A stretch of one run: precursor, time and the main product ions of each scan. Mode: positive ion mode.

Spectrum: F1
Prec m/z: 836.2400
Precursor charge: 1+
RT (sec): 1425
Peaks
776.5933: 28
653.6054: 22
652.6015: 100
357.0680: 32
356.0712: 15
355.0714: 17
283.0483: 14
221.0847: 18
149.0450: 18
146.9820: 13

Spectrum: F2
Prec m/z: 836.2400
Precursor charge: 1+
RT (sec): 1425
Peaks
806.3542: 7
777.6769: 51
776.6891: 100
652.7736: 5
359.1407: 7
358.0910: 13
357.0910: 30
356.0846: 15
355.0890: 18
282.0611: 4

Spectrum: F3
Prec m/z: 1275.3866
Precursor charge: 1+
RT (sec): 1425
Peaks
1270.3718: 49
1257.9438: 54
1251.2124: 55
1217.9932: 100
1216.5314: 52
1188.3239: 63
1180.0200: 54
936.8622: 56
837.9670: 81
462.1292: 58

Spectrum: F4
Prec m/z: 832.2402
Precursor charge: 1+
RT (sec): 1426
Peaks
415.0372: 22
359.0290: 20
355.0706: 100
341.0181: 22
299.0622: 37
285.0100: 22
281.0515: 40
225.0433: 17
221.0847: 43
149.0451: 30

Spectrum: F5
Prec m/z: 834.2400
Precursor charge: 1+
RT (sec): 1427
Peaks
357.0681: 69
356.0714: 53
355.0702: 100
299.0618: 38
285.0099: 32
281.0516: 47
225.0431: 29
221.0847: 64
184.0735: 35
149.0450: 55

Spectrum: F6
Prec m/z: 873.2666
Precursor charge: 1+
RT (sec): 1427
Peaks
855.7791: 31
854.9126: 18
830.6018: 17
829.6576: 28
814.7414: 57
813.6783: 100
812.8157: 38
731.6973: 18
690.6083: 26
689.6412: 34

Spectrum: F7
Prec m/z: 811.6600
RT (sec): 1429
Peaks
811.6675: 25
753.6020: 5
752.5939: 100
629.6072: 3
628.6009: 64
606.6197: 3
184.0737: 6
146.9820: 11

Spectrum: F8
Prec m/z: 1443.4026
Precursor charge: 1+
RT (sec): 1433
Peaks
1409.4104: 100
1408.0244: 67
1356.1678: 32
897.8546: 17
871.7618: 18
822.7188: 20
816.2974: 17
503.1916: 23
429.1491: 55
355.1765: 19

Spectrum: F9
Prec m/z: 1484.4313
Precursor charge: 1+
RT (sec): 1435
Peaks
1451.2140: 42
1450.2185: 50
1421.8304: 74
1385.2650: 66
1373.4354: 59
1369.3594: 45
1285.2606: 42
1279.1960: 45
1230.8469: 100
764.7053: 49

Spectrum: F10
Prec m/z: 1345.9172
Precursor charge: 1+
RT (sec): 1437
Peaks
1328.0444: 30
1240.7330: 16
1219.3588: 16
825.6730: 16
824.6584: 40
797.5666: 18
575.5753: 16
548.4106: 19
547.5909: 100
519.4191: 23

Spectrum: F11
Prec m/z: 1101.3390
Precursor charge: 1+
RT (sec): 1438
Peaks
940.2986: 5
640.5826: 5
504.6725: 4
371.4478: 5
353.3249: 5
266.8446: 5
239.0762: 12
238.0799: 21
237.0794: 100
223.0626: 8

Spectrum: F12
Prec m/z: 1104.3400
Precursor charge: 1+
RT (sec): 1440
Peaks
311.0984: 4
240.0773: 5
239.0764: 40
238.0802: 38
237.0796: 100
224.0639: 3
223.0637: 11
207.0695: 3
163.0604: 5
149.0451: 3

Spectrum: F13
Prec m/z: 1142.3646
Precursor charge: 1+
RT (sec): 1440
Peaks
1125.5334: 68
1107.9238: 60
1093.9476: 71
1087.7949: 32
889.4478: 100
860.8513: 23
831.9160: 28
823.5910: 31
802.6178: 35
764.7550: 30

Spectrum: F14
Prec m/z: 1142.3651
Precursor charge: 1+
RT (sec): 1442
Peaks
1124.9895: 92
1123.9307: 100
1098.2295: 83
1054.0265: 39
1042.2468: 38
1013.5947: 57
941.0479: 34
887.0666: 64
883.9459: 36
726.0979: 63

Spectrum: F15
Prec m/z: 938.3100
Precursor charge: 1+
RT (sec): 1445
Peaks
311.0987: 4
239.0762: 19
238.0801: 25
237.0796: 100
225.0446: 3
223.0640: 5
221.0845: 3
207.0694: 2

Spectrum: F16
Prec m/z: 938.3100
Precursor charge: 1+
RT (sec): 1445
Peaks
683.3231: 7
609.3026: 6
535.2752: 7
461.3514: 5
371.0835: 15
355.1414: 10
311.1255: 15
239.1574: 28
238.0853: 29
237.0724: 100

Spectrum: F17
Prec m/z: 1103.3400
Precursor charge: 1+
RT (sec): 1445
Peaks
311.0984: 5
240.0776: 4
239.0766: 24
238.0805: 35
237.0796: 100
225.0444: 3
223.0640: 9
207.0693: 3
163.0610: 5
149.0453: 4

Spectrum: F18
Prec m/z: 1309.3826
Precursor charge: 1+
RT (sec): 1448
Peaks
1275.5154: 41
1261.4562: 100
1260.6289: 19
1259.3877: 21
505.1469: 17
503.2863: 37
429.2175: 46
355.2225: 45
341.2284: 12
281.1623: 36

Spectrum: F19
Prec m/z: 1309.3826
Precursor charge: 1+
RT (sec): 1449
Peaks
1274.3928: 26
1260.4147: 100
1259.6337: 44
504.1697: 23
503.2117: 19
430.2017: 24
429.0875: 47
356.1964: 21
355.1297: 30
341.2045: 17

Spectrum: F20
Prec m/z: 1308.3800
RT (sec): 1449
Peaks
1273.2893: 43
1259.4176: 61
1258.4897: 45
1220.0704: 26
577.1511: 25
503.2010: 21
429.0620: 55
359.1009: 17
355.1456: 100
340.9929: 30

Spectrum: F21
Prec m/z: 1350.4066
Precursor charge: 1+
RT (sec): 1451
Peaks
1340.8887: 37
1332.9500: 100
1312.4714: 28
1287.7262: 61
1268.6321: 34
1262.0483: 48
1254.7667: 28
994.1340: 28
977.6862: 30
838.0497: 30

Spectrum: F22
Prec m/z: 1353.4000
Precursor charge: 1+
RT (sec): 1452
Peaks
1333.9675: 62
1276.4276: 72
1265.9302: 89
1263.3625: 79
1248.1281: 77
1162.1003: 85
1146.6733: 70
1130.8550: 60
1118.6536: 100
837.6774: 63

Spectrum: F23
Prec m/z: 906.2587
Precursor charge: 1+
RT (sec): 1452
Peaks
429.0892: 33
359.0291: 66
355.0707: 100
341.0184: 73
299.0623: 39
285.0101: 29
281.0516: 46
225.0434: 38
221.0848: 67
149.0452: 43

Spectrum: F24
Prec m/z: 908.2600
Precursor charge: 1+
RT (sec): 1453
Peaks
359.0290: 71
357.0681: 52
356.0711: 46
355.0706: 100
341.0181: 75
299.0622: 47
281.0515: 59
225.0434: 52
221.0847: 95
149.0450: 70

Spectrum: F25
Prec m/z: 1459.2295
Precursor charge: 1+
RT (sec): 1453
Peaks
1427.0001: 55
1411.0338: 48
1249.3994: 41
1161.1714: 44
913.7639: 55
893.6270: 71
869.5426: 100
868.5847: 40
867.6482: 41
842.5565: 65

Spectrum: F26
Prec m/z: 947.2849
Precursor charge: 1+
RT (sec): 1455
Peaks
929.8958: 69
928.8497: 81
911.8224: 36
886.9360: 74
864.8268: 100
861.7056: 34
817.3891: 25
718.5399: 25
690.4974: 32
525.5176: 25

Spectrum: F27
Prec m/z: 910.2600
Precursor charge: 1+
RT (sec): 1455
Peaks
433.0605: 36
432.0868: 43
431.0840: 100
430.1253: 52
429.0785: 42
358.0554: 19
357.0901: 49
356.0830: 28
355.0702: 32
343.0083: 17

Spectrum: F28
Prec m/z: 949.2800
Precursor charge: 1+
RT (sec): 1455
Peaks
932.9322: 6
931.8469: 12
911.3073: 13
890.7468: 6
888.6561: 8
866.8650: 6
864.8102: 54
863.8085: 100
807.8283: 9
654.1443: 6

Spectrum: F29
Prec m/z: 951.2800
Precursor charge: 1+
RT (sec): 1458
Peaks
934.2533: 44
933.3123: 91
921.7223: 27
893.9803: 46
893.1431: 74
892.1227: 46
888.9145: 31
866.8245: 74
865.8805: 100
863.9457: 36

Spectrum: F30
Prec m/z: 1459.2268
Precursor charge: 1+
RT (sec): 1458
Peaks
1426.1392: 11
1424.1808: 11
1410.3870: 21
1409.7650: 20
1352.1877: 16
1336.2100: 100
1335.2977: 25
1322.1543: 36
1248.1870: 32
1234.0938: 16

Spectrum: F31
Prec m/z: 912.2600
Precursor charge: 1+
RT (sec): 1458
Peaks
910.7435: 79
897.1861: 100
896.2044: 94

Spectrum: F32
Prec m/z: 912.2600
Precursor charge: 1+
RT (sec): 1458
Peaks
434.0969: 33
433.1081: 93
432.1166: 90
431.1259: 100
430.1234: 43
359.0773: 31
358.0786: 39
357.0721: 58
356.0965: 31
355.1716: 28

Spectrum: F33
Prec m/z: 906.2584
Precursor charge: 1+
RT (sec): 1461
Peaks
429.0891: 29
359.0289: 68
355.0704: 100
341.0180: 69
299.0621: 39
285.0099: 28
281.0513: 44
225.0432: 38
221.0846: 63
149.0450: 45

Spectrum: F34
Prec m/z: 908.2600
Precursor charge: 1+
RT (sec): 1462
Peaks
359.0285: 66
357.0681: 53
356.0702: 46
355.0704: 100
341.0175: 83
299.0620: 53
281.0514: 52
225.0434: 59
221.0844: 94
149.0450: 84

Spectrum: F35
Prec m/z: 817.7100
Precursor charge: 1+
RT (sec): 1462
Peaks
799.7732: 25
186.1283: 8
185.0375: 25
184.0284: 100

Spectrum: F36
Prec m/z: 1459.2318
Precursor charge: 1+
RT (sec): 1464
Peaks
1425.1818: 39
1412.3899: 93
1338.2417: 100
1337.0326: 57
1324.2349: 53
1249.2871: 35
1236.1230: 88
1162.2147: 46
954.1980: 34
867.3005: 44

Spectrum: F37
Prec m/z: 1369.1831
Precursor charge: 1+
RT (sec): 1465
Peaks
575.5035: 32
549.4866: 17
547.4748: 11
521.4583: 30
274.9697: 100
256.9591: 13
237.2231: 5
176.9926: 5
135.1163: 6
95.0852: 4

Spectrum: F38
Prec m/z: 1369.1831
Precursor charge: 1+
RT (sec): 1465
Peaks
1353.1575: 10
1337.4045: 100
1336.6075: 23
1249.1064: 40
849.6244: 60
823.6145: 22
821.6002: 21
795.5553: 48
575.6187: 18
521.5681: 15

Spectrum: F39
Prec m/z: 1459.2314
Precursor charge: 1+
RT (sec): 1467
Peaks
1427.3932: 23
1425.2024: 41
1411.0746: 83
1337.2887: 32
1336.3871: 24
1322.9755: 100
1321.6964: 24
1249.2930: 27
1235.0171: 41
1161.0547: 30

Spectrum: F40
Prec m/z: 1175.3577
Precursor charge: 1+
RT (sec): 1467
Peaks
311.0984: 5
239.0761: 12
238.0804: 19
237.0795: 100
225.0439: 4
223.0637: 11
207.0689: 4
207.0325: 3
163.0607: 5
149.0446: 3

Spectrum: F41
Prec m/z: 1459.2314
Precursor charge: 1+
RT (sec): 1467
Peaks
1426.1781: 12
1424.1156: 27
1410.1539: 41
1352.0441: 26
1336.1490: 100
1335.1453: 22
1322.1296: 51
1262.2939: 12
1248.1219: 42
1234.2073: 21

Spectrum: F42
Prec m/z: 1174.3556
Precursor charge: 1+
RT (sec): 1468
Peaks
1107.1974: 7
877.5471: 7
470.0166: 7
287.9410: 7
238.0820: 18
237.0799: 100
223.0653: 12
221.0100: 7
149.0444: 10
115.9085: 7

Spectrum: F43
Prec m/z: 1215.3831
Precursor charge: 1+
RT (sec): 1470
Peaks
1198.0961: 60
1161.0186: 41
1133.7499: 47
1057.2766: 42
886.5917: 49
838.8096: 70
837.7169: 54
778.5817: 50
648.3575: 100
363.2610: 66

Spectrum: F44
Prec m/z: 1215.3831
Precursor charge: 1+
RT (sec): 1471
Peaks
1197.3992: 100
1171.4457: 54
1169.0608: 45
1155.1543: 74
1125.2128: 48
1117.3820: 37
1039.0125: 36
986.9897: 52
858.0966: 75
632.7592: 39

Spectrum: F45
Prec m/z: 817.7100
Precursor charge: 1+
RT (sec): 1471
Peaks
799.8752: 30
798.9539: 3
186.0711: 9
185.0936: 24
184.0810: 100

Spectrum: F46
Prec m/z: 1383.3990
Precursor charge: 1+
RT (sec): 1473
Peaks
1349.4220: 50
1335.3522: 100
1334.3837: 70
837.6840: 27
821.5564: 20
576.6416: 19
504.2253: 18
431.1689: 23
429.3128: 19
341.0204: 19

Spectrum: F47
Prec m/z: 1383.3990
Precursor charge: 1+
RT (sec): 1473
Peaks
1348.5636: 36
1334.4423: 100
1333.3408: 35
837.6761: 24
504.2214: 27
503.2058: 37
430.0532: 26
429.1840: 45
355.9660: 23
355.0892: 48

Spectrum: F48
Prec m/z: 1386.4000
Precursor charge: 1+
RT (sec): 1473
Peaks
1337.4598: 88
1336.8536: 60
1335.9247: 63
851.3522: 59
847.6188: 69
811.2783: 56
565.2743: 69
431.0609: 61
430.2584: 56
429.0720: 100

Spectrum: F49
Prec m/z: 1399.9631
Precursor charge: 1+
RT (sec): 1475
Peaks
1277.3127: 44
1276.2435: 73
1189.2375: 40
1188.3265: 58
852.6627: 98
851.6592: 100
850.6533: 61
823.7377: 73
822.6580: 51
575.7064: 60

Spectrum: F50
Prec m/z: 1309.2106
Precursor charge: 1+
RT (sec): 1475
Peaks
1293.1942: 18
1292.1394: 2
1277.9946: 2
1277.0349: 100
1189.2589: 32
1188.4177: 9
1115.2480: 6
1114.5082: 3
1101.1127: 10
1027.0609: 3

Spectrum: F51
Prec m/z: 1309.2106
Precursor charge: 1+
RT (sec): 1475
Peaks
1292.1042: 19
1276.0621: 100
1274.5553: 2
1188.1163: 32
1187.3853: 6
1114.1156: 7
1113.1582: 2
1100.0476: 10
1099.2579: 3
1026.1108: 2

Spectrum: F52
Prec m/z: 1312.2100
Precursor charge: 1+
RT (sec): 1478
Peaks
1295.2273: 21
1294.6093: 6
1279.1138: 100
1277.6827: 5
1204.9669: 5
1191.1952: 37
1190.2666: 11
1117.2673: 4
1103.1648: 11
1102.1843: 3

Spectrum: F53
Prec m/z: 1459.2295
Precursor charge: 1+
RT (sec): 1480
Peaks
1411.3779: 16
1205.8837: 87
1179.8177: 24
913.5979: 20
895.5184: 39
887.5001: 50
885.5032: 39
869.5492: 100
867.4512: 91
841.4036: 49

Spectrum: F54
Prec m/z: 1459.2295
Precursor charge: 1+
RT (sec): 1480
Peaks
1424.1776: 38
1410.1655: 33
1352.3175: 23
1351.6578: 17
1336.2010: 100
1335.4894: 40
1322.1093: 35
1248.1042: 37
1234.1033: 15
867.5612: 13

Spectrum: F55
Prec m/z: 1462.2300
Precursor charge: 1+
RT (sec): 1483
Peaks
1427.2505: 44
1339.2334: 45
1325.0356: 39
1207.9150: 55
1206.6726: 81
897.5582: 55
889.2841: 41
887.5645: 54
869.6437: 99
868.6962: 100

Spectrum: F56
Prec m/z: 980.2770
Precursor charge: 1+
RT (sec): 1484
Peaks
415.0374: 50
359.0290: 83
355.0706: 95
341.0182: 88
299.0622: 83
285.0101: 34
281.0515: 100
225.0433: 59
221.0847: 92
149.0451: 79

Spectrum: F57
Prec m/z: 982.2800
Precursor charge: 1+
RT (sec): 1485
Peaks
359.0284: 67
355.0703: 73
341.0178: 68
299.0624: 77
285.0104: 31
281.0512: 92
239.0950: 33
225.0435: 71
221.0846: 100
149.0450: 94

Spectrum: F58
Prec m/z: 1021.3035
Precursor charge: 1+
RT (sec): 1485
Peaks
1005.9119: 40
1004.7863: 56
1004.1528: 38
976.2099: 38
962.0250: 40
960.1686: 52
958.6430: 100
933.8257: 53
891.9523: 41
854.7691: 43

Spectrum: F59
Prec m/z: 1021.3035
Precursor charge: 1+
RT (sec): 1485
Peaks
1004.4049: 37
992.9786: 22
979.8495: 24
977.3907: 27
960.9708: 49
935.9084: 18
917.8707: 20
871.8114: 27
691.9252: 18
663.8301: 100

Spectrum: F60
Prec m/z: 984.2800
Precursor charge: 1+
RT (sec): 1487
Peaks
506.1775: 46
505.1843: 75
504.1701: 39
432.1353: 40
431.1213: 100
430.1818: 47
429.1206: 55
283.0811: 44
282.0799: 38
281.0379: 68

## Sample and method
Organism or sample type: Homo sapiens
Instrument: LTQ Orbitrap Velos
Treatment: Ebola virus infection
Material: hepatocarcinoma cell line cells
Method: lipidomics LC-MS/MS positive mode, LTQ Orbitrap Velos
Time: 24 h
Extract: chloroform/methanol lipid phase (MPLEx)
Study: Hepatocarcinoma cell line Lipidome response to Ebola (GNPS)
